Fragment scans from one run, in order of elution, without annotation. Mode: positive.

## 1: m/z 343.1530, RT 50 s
abundant: 163.076,302.143. less abundant: 105.033,301.142. low abundance: 59.063,230.246,241.987,327.010,327.077.

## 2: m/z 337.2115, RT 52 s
abundant: 59.063. low abundance: 216.948,279.096,319.239.

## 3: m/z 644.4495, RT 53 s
abundant: 230.247,365.134,366.138. low abundance: 133.086,177.111,459.292,564.813,584.125.

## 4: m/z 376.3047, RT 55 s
abundant: 256.964. less abundant: 135.114,191.179,315.998,317.013,341.232,341.271,341.299,359.205. low abundance: 81.072,88.113,98.978,111.080,119.084,151.095,153.130,187.119,255.956,274.935,341.190,359.264,359.317.

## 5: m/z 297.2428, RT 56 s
abundant: 149.022,150.026,280.162. less abundant: 183.137,206.089,279.229. low abundance: 95.085,121.027,121.103,122.033,135.115,151.153,153.128,205.085,251.234,261.218,279.156.

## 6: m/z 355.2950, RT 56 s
abundant: 59.063,355.294. less abundant: 230.246,234.884,235.057,279.155,295.068,295.192,338.333. low abundance: 88.112,102.126,103.078,149.023,149.032,205.091,218.012,254.146,295.082,319.171,337.206.

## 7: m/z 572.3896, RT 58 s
abundant: 230.248. less abundant: 555.405,572.397. low abundance: 383.241,415.255.

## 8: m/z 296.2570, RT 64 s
abundant: 149.023. less abundant: 205.086,279.159,296.255. low abundance: 121.029.

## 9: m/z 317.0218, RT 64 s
abundant: 256.964,282.250,300.260. less abundant: 183.108,253.202,264.243,271.218,275.157,281.246,299.271. low abundance: 98.974,147.117,173.133,187.120,189.125,196.935,207.120,214.956,256.263,259.164,281.261,299.191.

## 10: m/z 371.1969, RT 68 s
abundant: 59.062,371.197. less abundant: 268.261,275.275,311.042,353.267. low abundance: 88.113,107.088,129.056,187.109,197.100,248.974,249.037,259.187,274.269,277.278,279.225,279.244,289.143,289.161,330.221,354.376.

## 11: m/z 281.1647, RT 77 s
abundant: 149.023,150.026,151.028. less abundant: 207.093,281.168. low abundance: 122.033,123.033,205.085,205.096,206.090,263.237.

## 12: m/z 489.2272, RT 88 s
abundant: 489.226. less abundant: 105.070,181.055,211.064,392.353,429.217. low abundance: 59.064,119.049,227.058,249.112,295.194,301.146,323.186,369.176,369.225,383.138,391.352,409.359,409.399,429.147,429.243,454.345.

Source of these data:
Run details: method: QTOF positive mode; run type: standard; material: lipid standards
Study: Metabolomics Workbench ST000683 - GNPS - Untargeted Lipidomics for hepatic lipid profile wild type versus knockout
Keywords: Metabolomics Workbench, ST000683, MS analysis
